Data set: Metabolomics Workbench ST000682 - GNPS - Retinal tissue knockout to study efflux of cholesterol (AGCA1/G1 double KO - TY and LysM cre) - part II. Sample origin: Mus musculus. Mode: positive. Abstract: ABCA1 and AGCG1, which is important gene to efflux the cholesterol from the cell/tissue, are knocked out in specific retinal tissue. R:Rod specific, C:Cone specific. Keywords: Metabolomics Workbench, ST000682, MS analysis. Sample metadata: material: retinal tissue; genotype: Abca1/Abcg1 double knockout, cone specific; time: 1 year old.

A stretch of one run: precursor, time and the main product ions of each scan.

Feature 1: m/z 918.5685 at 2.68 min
270.2782=0.147
581.2455=0.107
637.3048=0.449
695.3568=0.036
724.4084=1.000
906.5771=0.251
918.5724=0.437

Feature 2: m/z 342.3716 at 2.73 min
301.1410=0.241
303.1492=0.008
325.2712=0.218
342.3731=1.000

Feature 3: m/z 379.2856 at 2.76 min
59.0634=0.035
101.0729=0.036
149.0283=0.040
151.0967=0.875
161.0985=0.039
175.1470=0.123
211.1438=0.051
232.0780=0.082
250.0858=0.044
267.2131=0.074
285.1765=0.051
285.2219=0.331
285.2928=0.060
347.3174=1.000
364.2307=0.034
364.3412=0.490
379.2842=0.689

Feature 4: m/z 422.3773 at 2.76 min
57.0725=0.036
89.0612=0.063
133.0855=0.124
151.0953=0.512
175.1455=0.053
195.1213=0.038
232.0836=0.042
250.0896=0.110
285.2205=0.148
319.2858=0.918
339.2250=0.034
347.3164=0.625
364.3426=0.354
379.2348=0.071
379.2816=1.000
379.3313=0.061
405.3586=0.391
422.3834=0.349

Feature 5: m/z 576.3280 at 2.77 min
119.0860=0.095
184.0728=0.151
263.1282=0.032
319.2868=0.042
520.3757=0.085
531.2764=0.206
538.3866=1.000
576.3321=0.199

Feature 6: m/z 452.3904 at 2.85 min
133.0877=0.193
149.0231=0.081
177.1118=0.055
195.1236=0.105
239.1491=0.604
251.0474=0.209
298.2759=0.170
303.2909=0.182
320.3062=0.075
352.2420=0.200
363.1692=0.060
363.3185=0.182
380.2165=0.080
380.2831=1.000
380.3444=0.074
380.3695=0.064
435.3656=0.311
452.3964=0.450

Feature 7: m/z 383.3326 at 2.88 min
59.0621=0.032
149.0222=0.186
152.0604=0.020
174.9910=0.020
205.0842=0.028
233.0375=0.025
301.1388=0.457
310.2301=0.065
313.1483=0.025
313.2186=0.024
313.2644=0.026
327.0768=0.285
327.1818=0.046
327.2251=0.024
327.2459=0.027
327.2838=0.036
365.3375=0.023
383.3285=1.000

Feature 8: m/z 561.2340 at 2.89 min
301.1415=0.216
327.0814=0.064
383.2120=0.020
383.3315=0.547
561.2377=1.000

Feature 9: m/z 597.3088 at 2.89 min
59.0626=0.166
301.1412=0.031
383.3312=0.107
455.1362=0.023
561.2372=0.554
561.4079=0.029
597.3093=1.000

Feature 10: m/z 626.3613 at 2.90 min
88.1125=0.178
383.3275=0.037
561.2390=0.225
597.3080=1.000
626.3601=0.777

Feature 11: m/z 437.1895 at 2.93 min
190.9954=0.057
247.0605=0.051
301.1401=1.000
312.2950=0.051
317.1112=0.073
324.3160=0.058
371.3023=0.048
371.3616=0.045
377.1198=0.075
378.3509=0.035
385.3563=0.035
396.2633=0.111
396.2809=0.055
396.3866=0.036
413.2644=0.694
413.3147=0.122
413.3344=0.123
437.1931=0.288

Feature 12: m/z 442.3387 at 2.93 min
59.0609=0.088
271.0859=0.096
297.0679=0.141
301.1395=1.000
377.1264=0.216
385.3061=0.200
395.1325=0.161
396.2646=0.132
413.1952=0.075
413.2648=0.891
413.3173=0.263
425.1762=0.084
425.3056=0.131
437.2036=0.713
437.2449=0.108
437.3188=0.138
437.3509=0.089
437.3825=0.085

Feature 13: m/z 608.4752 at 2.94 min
159.0808=0.331
175.0170=0.131
231.0798=0.088
301.1403=0.216
309.2782=0.492
413.2661=0.334
425.1837=0.080
425.3161=0.088
437.1945=0.204
442.3449=0.079
483.1884=0.166
539.2560=1.000
556.2592=0.069
556.2815=0.135
556.4302=0.104
556.4531=0.122
591.4382=0.121
608.4677=0.678

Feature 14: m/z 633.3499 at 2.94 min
59.0621=0.131
159.0805=0.094
175.0147=0.075
301.1430=0.200
309.2804=0.891
373.1022=0.098
385.3163=0.078
413.2675=0.213
437.1900=0.167
442.3440=0.066
483.1837=0.079
539.2529=0.831
556.2762=0.143
556.4404=0.130
591.4359=0.135
591.4686=0.088
608.4725=1.000
633.3416=0.484

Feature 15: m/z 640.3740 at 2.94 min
102.1291=0.080
301.1393=0.128
309.2781=0.781
353.3174=0.078
413.2656=0.108
425.3193=0.067
437.1945=0.152
483.1940=0.127
539.2536=0.817
539.4055=0.080
556.2745=0.152
556.3729=0.058
556.4230=0.069
556.4504=0.070
591.4407=0.225
608.4154=0.061
608.4697=0.888
633.3771=1.000

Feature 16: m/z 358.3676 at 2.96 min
135.1127=0.063
149.0219=0.718
205.0821=0.185
225.1458=0.082
273.2552=0.054
274.9657=0.054
279.0864=0.097
279.1610=0.222
325.2139=0.098
325.2406=0.079
325.2656=0.059
325.3029=0.098
325.3274=0.112
337.1375=0.200
337.2128=0.410
337.2684=0.067
341.0988=0.454
358.3654=1.000

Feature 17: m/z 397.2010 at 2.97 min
119.0848=0.564
133.0643=0.103
149.0197=0.101
205.0855=0.100
219.0563=0.069
247.0502=0.110
263.1303=0.212
274.9723=0.128
279.0937=0.116
292.9786=0.106
337.2033=0.071
337.2199=0.199
341.0966=0.270
341.3099=0.100
358.3025=0.073
358.3679=1.000
366.2650=0.678
397.1978=0.539

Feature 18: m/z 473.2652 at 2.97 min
59.0627=1.000
88.1128=0.124
133.0885=0.101
263.1192=0.107
274.9758=0.102
283.1729=0.323
325.3080=0.104
337.2137=0.261
341.0942=0.133
358.3671=0.893
366.2658=0.617
397.1982=0.176
397.2253=0.131
397.2973=0.098
468.2975=0.124
468.3853=0.249
468.4013=0.202
473.2627=0.903

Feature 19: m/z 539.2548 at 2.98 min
159.0815=0.238
171.0278=0.215
227.0926=0.192
283.1739=0.214
337.2056=0.178
341.1008=0.203
358.3627=0.838
366.2552=0.175
366.2761=0.191
397.2066=0.203
468.3297=0.298
468.3936=0.349
473.2650=1.000
473.3303=0.210
478.3241=0.375
478.3884=0.167
514.3500=0.162
514.4086=0.417

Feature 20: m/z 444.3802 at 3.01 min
59.0620=0.642
149.0231=1.000
167.0353=0.277
265.2568=0.124
275.2566=0.645
279.1565=0.146
283.1910=0.058
283.2543=0.103
283.2686=0.202
284.2941=0.394
391.2222=0.075
391.2873=0.474
395.2947=0.060
395.3654=0.076
412.2729=0.117
412.3063=0.127
412.3260=0.065
444.3792=0.302

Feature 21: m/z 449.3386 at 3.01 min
59.0629=1.000
149.0226=0.782
167.0297=0.092
265.2522=0.133
275.2611=0.510
279.1532=0.129
283.2683=0.151
284.2926=0.375
391.2868=0.646
391.3150=0.072
395.2800=0.144
395.3300=0.138
412.2624=0.153
412.2990=0.141
412.3290=0.178
412.3810=0.086
412.4426=0.098
444.3881=0.415

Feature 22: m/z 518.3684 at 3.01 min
149.0219=0.352
159.0648=1.000
265.2538=0.138
275.2560=0.593
284.2968=0.360
381.2997=0.794
391.2751=0.259
391.2975=0.351
395.2630=0.169
395.2922=0.132
412.3091=0.184
412.3927=0.115
441.3223=0.229
444.3806=0.476
449.3297=0.576
483.3734=0.118
501.3298=0.198
518.3745=0.286

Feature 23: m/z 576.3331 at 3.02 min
119.0855=0.031
397.2012=0.043
531.2733=0.599
553.2548=1.000
569.2330=0.232
569.3924=0.058

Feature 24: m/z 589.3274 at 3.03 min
59.0625=0.767
397.2041=0.037
531.2762=0.545
553.2563=1.000
569.2352=0.232
569.4008=0.042
576.3378=0.036
589.3276=0.971

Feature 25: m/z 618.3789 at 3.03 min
88.1120=0.128
397.2004=0.031
531.2776=0.340
553.2552=0.653
569.2280=0.163
569.4045=0.041
589.3262=1.000
618.3791=0.149

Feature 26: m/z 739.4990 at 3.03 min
219.1755=0.036
531.2761=0.304
553.2610=0.521
569.2350=0.157
576.3384=0.033
589.3248=1.000
618.3751=0.205
739.4998=0.932

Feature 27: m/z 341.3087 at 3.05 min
57.0753=0.056
59.0625=0.482
85.0661=0.069
149.0228=1.000
181.1615=0.032
193.0822=0.058
195.1726=0.033
205.0869=0.234
247.2472=0.070
283.2603=0.100
283.2864=0.060
313.1413=0.148
313.1718=0.202
313.2245=0.031
313.2659=0.084
313.2910=0.079
324.3004=0.043
341.3044=0.085

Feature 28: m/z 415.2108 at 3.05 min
59.0631=0.097
119.0856=1.000
133.0703=0.117
135.0815=0.146
149.0234=0.422
205.0812=0.146
271.1506=0.120
283.2252=0.147
309.1673=0.085
311.2938=0.461
313.1383=0.086
313.2083=0.069
341.0936=0.304
341.3097=0.269
341.3502=0.072
370.1845=0.075
370.2967=0.252
370.3647=0.585

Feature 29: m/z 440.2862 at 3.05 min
119.0843=0.261
149.0215=0.343
203.1309=0.233
205.0844=0.234
265.2456=0.399
276.2574=0.637
311.2925=1.000
313.1553=0.451
341.0942=0.597
341.2915=0.302
341.3082=0.425
353.3289=0.345
370.3847=0.418
415.1855=0.229
415.2081=0.327
415.2265=0.427
415.2772=0.535
415.3070=0.457

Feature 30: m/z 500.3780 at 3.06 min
205.0854=0.345
311.2888=0.944
311.3000=0.486
313.2715=0.995
341.0854=0.568
341.1561=0.346
341.3150=0.494
348.2969=0.350
370.3711=0.434
415.1927=0.526
415.2075=0.463
415.2474=0.491
415.2997=0.584
440.2350=0.542
440.2757=0.986
440.3583=0.361
465.3846=0.346
483.3606=1.000

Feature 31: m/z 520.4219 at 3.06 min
309.2748=1.000
311.2906=0.421
341.0943=0.307
341.2231=0.241
341.2733=0.214
370.3707=0.344
383.3195=0.227
415.2134=0.413
415.3245=0.236
440.2880=0.349
440.3161=0.553
440.3476=0.213
483.3455=0.255
500.3501=0.259
500.3827=0.210
500.4100=0.259
500.4502=0.194
503.3920=0.350

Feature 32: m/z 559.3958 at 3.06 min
59.0619=0.675
242.2880=0.093
309.2762=0.845
311.2957=0.131
341.3092=0.076
370.3645=0.171
415.2083=0.260
415.2759=0.122
440.3134=0.285
440.3456=0.100
483.3449=0.193
500.3615=0.166
500.4027=0.128
503.4046=0.237
520.2551=0.154
520.3674=0.250
520.4222=0.412
559.3994=1.000

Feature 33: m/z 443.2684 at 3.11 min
309.2107=0.080
323.2258=0.067
327.2187=0.734
341.2360=0.348
345.2292=0.241
359.2448=0.094
367.2804=1.000
383.2471=0.194
401.2581=0.046
417.2076=0.039
417.2739=0.275
417.3374=0.098
443.2650=0.957

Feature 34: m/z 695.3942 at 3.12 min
59.0624=0.063
327.2197=0.216
341.2348=0.150
345.2300=0.088
351.3070=1.000
359.2463=0.046
367.2812=0.109
383.2462=0.068
443.2685=0.319
443.3333=0.037
580.5361=0.133

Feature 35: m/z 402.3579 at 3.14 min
156.1408=0.036
174.1475=0.057
301.1410=0.468
327.0809=0.048
327.2890=1.000
335.1226=0.181
402.3552=0.265

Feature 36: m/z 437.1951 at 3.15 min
301.1388=0.210
327.2889=0.323
335.1206=0.040
402.3547=0.162
413.2649=1.000
413.3336=0.035
413.4492=0.174
437.1932=0.451

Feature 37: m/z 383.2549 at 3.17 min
255.2556=0.041
323.2243=0.118
329.2398=0.051
329.2928=0.256
341.2362=0.625
347.3075=0.155
351.3078=1.000
359.2471=0.174
364.3299=0.037
383.2536=0.645

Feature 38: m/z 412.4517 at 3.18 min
244.2612=0.056
255.2639=0.026
323.2235=0.076
329.2424=0.048
329.2952=0.153
341.2364=0.785
347.3094=0.108
351.3078=0.660
352.3143=0.035
359.2468=0.234
364.2526=0.024
383.2550=0.717
383.3252=0.356
395.2621=0.036
395.3446=0.036
412.4511=1.000

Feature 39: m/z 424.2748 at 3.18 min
244.2604=0.038
323.2255=0.207
329.2959=0.037
341.2363=1.000
351.3075=0.190
359.2476=0.290
364.2517=0.043
383.2505=0.328
383.3283=0.104
412.4512=0.608

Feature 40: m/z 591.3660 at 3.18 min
307.2605=0.044
323.2248=0.115
341.2369=1.000
351.3090=0.094
359.2456=0.352
383.2574=0.213
383.3152=0.032
412.4531=0.289
424.2905=0.039
591.3708=0.524

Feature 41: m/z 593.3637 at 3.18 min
307.2603=0.063
323.2298=0.080
341.2360=0.729
351.3074=0.090
359.2505=0.246
363.1711=0.048
364.2537=0.040
382.2698=0.034
383.2531=0.140
383.3282=0.046
412.4520=0.262
419.2349=0.031
591.2687=0.031
591.3676=1.000
593.3678=0.370

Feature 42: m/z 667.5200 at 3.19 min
219.1741=0.042
309.2069=0.036
327.2204=0.102
341.2368=0.077
345.2318=0.037
383.2471=0.039
384.1899=0.039
591.3671=0.031
602.3568=1.000
607.4944=0.094
667.5178=0.788

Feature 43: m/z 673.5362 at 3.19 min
327.2219=0.178
329.2428=0.978
341.2361=0.157
345.2327=0.070
359.2499=0.039
367.2812=0.168
383.2434=0.043
389.2640=0.050
602.3564=0.563
607.4999=0.102
667.5190=1.000
673.5317=0.453

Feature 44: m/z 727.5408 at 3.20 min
327.2206=0.049
383.2489=0.042
443.2680=0.141
607.4944=0.064
667.5181=0.688
719.5616=1.000
727.5407=0.099

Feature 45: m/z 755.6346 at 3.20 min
327.2190=0.153
341.2370=0.052
345.2300=0.060
383.2512=0.058
443.2658=0.209
607.5020=0.059
667.5182=1.000
719.5618=0.562
727.5417=0.072
755.6281=0.149

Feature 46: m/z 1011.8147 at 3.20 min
327.2203=0.055
443.2670=0.078
667.5186=1.000
719.5630=0.311
727.5349=0.145
755.6275=0.134
1011.8145=0.777

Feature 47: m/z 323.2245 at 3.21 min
55.9586=0.010
56.9673=0.120
59.0617=0.086
96.9967=0.013
119.0166=0.007
119.0844=0.007
127.0062=0.031
131.0688=0.016
133.0956=0.024
165.0698=0.044
180.0754=0.018
193.0788=0.033
213.0810=0.030
215.1017=0.050
233.0999=0.052
323.2285=1.000

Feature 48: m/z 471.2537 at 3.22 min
253.2521=0.013
323.1941=0.017
323.2277=0.018
327.2880=0.026
341.1550=0.020
341.2375=0.270
342.2408=0.036
359.2486=0.091
363.2834=0.020
364.2483=0.015
383.2935=0.022
431.2701=0.039
449.2765=0.060
466.3021=0.047
466.3275=0.012
466.3590=0.023
466.4044=0.013
471.2567=1.000

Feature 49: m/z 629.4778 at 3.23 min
545.3792=0.105
618.3318=1.000
629.4757=0.105

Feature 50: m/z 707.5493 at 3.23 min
545.3815=0.090
618.3315=1.000
629.4796=0.178
707.5447=0.431

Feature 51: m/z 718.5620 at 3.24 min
545.3842=0.061
618.3302=0.806
629.4792=0.156
707.5425=1.000
718.5606=0.108

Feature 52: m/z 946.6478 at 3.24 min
367.2867=0.048
545.3842=0.037
602.3579=1.000
618.3295=0.489
629.4819=0.092
707.3894=0.040
707.4750=0.067
707.5460=0.615
718.4340=0.051
718.4913=0.122
718.5594=0.181
946.6469=0.133

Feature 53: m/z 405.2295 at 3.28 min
177.0430=0.061
195.0175=0.053
203.1420=0.124
219.1743=0.507
323.2246=0.141
341.2352=1.000
345.2186=0.053
359.2472=0.296
363.2205=0.054
364.2517=0.077
382.2590=0.031
405.2295=0.779

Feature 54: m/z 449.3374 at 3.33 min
59.0631=0.494
149.0229=0.065
301.1415=0.065
391.2840=0.084
413.2666=1.000
449.3385=0.223

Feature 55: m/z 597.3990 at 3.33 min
219.1738=0.225
301.1401=0.058
391.2838=0.075
413.2650=1.000
449.1352=0.037
449.3385=0.311
597.3998=0.100

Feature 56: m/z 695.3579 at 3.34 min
59.0627=0.045
353.1889=0.052
525.2040=0.038
581.2773=0.125
637.3242=1.000
654.3434=0.127

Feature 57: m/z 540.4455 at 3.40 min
165.0897=0.044
191.1072=0.082
253.1071=0.069
271.1195=0.058
341.1004=0.035
358.3671=0.081
363.1608=0.030
385.3321=0.259
403.3524=0.041
425.3221=1.000
475.3065=0.053
492.4085=0.056
523.3983=0.096

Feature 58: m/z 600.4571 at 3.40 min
165.0913=0.081
177.0885=0.101
191.1070=0.140
235.0977=0.053
253.1073=0.084
271.1214=0.109
341.1003=0.045
358.3668=0.068
363.1774=0.054
385.3324=0.209
403.3432=0.056
415.2587=0.041
425.3221=1.000
475.3119=0.041
523.3985=0.133
540.3130=0.044
540.4337=0.221
600.4512=0.330

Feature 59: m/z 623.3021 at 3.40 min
59.0625=0.285
165.0884=0.057
177.0912=0.159
191.1075=0.110
253.1081=0.066
271.1146=0.133
385.3306=0.221
403.3355=0.068
425.3259=1.000
453.3555=0.103
492.3484=0.062
492.4071=0.127
523.3929=0.162
523.4256=0.065
540.4311=0.306
600.2941=0.066
600.4520=0.635
623.3043=0.710

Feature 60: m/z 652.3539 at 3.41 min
88.1126=0.175
177.0894=0.150
191.1100=0.069
271.1147=0.118
327.1736=0.084
363.1785=0.095
385.3295=0.207
415.2282=0.122
425.3246=0.885
492.3957=0.071
523.3975=0.179
523.4174=0.098
540.4177=0.205
540.4474=0.082
600.4498=0.433
623.2990=1.000
623.4138=0.150
652.3457=0.313
